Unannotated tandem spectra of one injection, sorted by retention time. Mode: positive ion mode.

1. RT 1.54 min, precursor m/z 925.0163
565.9611, 2 | 677.9786, 5 | 789.9868, 3 | 791.0078, 2 | 922.0097, 100 | 923.0106, 35 | 925.0275, 2

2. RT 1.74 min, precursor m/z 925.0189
677.9720, 3 | 789.9932, 3 | 922.0096, 100 | 923.0125, 36

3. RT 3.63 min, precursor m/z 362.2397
361.1795, 3 | 362.2397, 100

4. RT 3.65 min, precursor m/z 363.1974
362.2389, 46 | 363.1975, 100

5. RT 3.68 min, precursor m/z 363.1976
362.2395, 24 | 363.1974, 100

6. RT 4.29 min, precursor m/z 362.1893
176.9840, 36 | 227.0580, 51 | 301.0911, 42 | 359.6776, 43 | 360.1929, 42 | 362.1862, 100

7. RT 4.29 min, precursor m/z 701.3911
701.3912, 100

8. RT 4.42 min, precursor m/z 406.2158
133.0851, 10 | 381.7013, 6 | 403.7079, 11 | 404.1947, 6 | 406.2152, 100

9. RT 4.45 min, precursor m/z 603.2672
227.0582, 42 | 228.0632, 7 | 245.0679, 67 | 246.0712, 6 | 263.0788, 47 | 264.0818, 6 | 415.1617, 100 | 415.2272, 6 | 416.1645, 19 | 417.1682, 5

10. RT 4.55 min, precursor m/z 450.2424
133.0869, 6 | 447.2251, 7 | 450.2396, 100

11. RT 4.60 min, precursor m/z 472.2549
133.0872, 8 | 166.0844, 4 | 177.1127, 7 | 221.1398, 6 | 240.1095, 6 | 469.2455, 7 | 469.7465, 4 | 470.2444, 6 | 472.2535, 100

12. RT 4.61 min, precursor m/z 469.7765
133.0853, 87 | 144.0758, 46 | 166.0888, 43 | 177.1101, 100 | 221.1326, 49 | 233.0701, 44 | 277.0981, 46 | 284.1346, 82

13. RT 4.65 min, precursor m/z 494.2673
133.0868, 4 | 491.2596, 9 | 491.7647, 3 | 494.2700, 100

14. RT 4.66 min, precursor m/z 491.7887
133.0869, 100 | 144.0761, 57 | 177.1129, 84 | 469.2526, 44

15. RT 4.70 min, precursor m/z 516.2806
133.0861, 4 | 144.0736, 9 | 166.0869, 6 | 513.2695, 11 | 513.7734, 6 | 514.2737, 5 | 516.2817, 100

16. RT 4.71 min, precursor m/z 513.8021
133.0849, 100 | 144.0753, 64 | 177.1118, 78 | 239.1500, 55 | 491.2540, 55

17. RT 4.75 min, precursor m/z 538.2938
133.0880, 5 | 144.0739, 4 | 535.2914, 6 | 535.7939, 6 | 538.2928, 100

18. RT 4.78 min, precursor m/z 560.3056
133.0869, 7 | 166.0871, 9 | 177.1157, 4 | 188.1012, 5 | 557.8080, 7 | 560.3068, 100

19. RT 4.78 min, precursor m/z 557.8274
133.0849, 54 | 144.0770, 80 | 166.0913, 79 | 177.1149, 100 | 188.1033, 62 | 221.1401, 58

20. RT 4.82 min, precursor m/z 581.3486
133.0858, 27 | 144.0747, 30 | 166.0880, 19 | 177.1123, 31 | 579.3099, 30 | 581.3486, 100

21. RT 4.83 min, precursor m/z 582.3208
133.0869, 7 | 144.0738, 10 | 166.0868, 7 | 177.1105, 5 | 188.0982, 4 | 579.3051, 6 | 579.8166, 5 | 580.3115, 4 | 582.3198, 100

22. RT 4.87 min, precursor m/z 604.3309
133.0865, 8 | 144.0781, 6 | 166.0883, 6 | 177.1080, 7 | 604.3312, 100

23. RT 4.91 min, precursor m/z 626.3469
144.0787, 5 | 166.0915, 6 | 177.1176, 9 | 623.3429, 6 | 624.3387, 6 | 626.3444, 100

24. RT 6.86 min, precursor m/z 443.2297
399.1704, 13 | 443.2297, 100

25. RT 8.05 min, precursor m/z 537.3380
127.0387, 3 | 537.3377, 100

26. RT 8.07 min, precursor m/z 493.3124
171.0602, 4 | 365.1461, 9 | 383.1506, 8 | 401.1646, 6 | 419.1719, 12 | 420.1787, 5 | 438.1843, 4 | 493.3116, 100

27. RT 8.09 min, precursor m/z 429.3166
381.1924, 5 | 429.3159, 100

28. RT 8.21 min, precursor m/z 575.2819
455.3381, 11 | 573.3434, 8 | 575.2817, 100

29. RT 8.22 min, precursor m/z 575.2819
455.3319, 11 | 495.3283, 5 | 573.3434, 8 | 575.2815, 100

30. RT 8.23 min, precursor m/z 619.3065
499.3533, 9 | 500.3626, 4 | 617.3622, 6 | 619.3060, 100

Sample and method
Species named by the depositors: Homo sapiens
Instrument: maXis
Preparation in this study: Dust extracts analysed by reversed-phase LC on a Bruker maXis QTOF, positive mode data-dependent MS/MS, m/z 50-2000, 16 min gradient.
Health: no asthma
Material: child mattress dust
Project: Mattress Dust
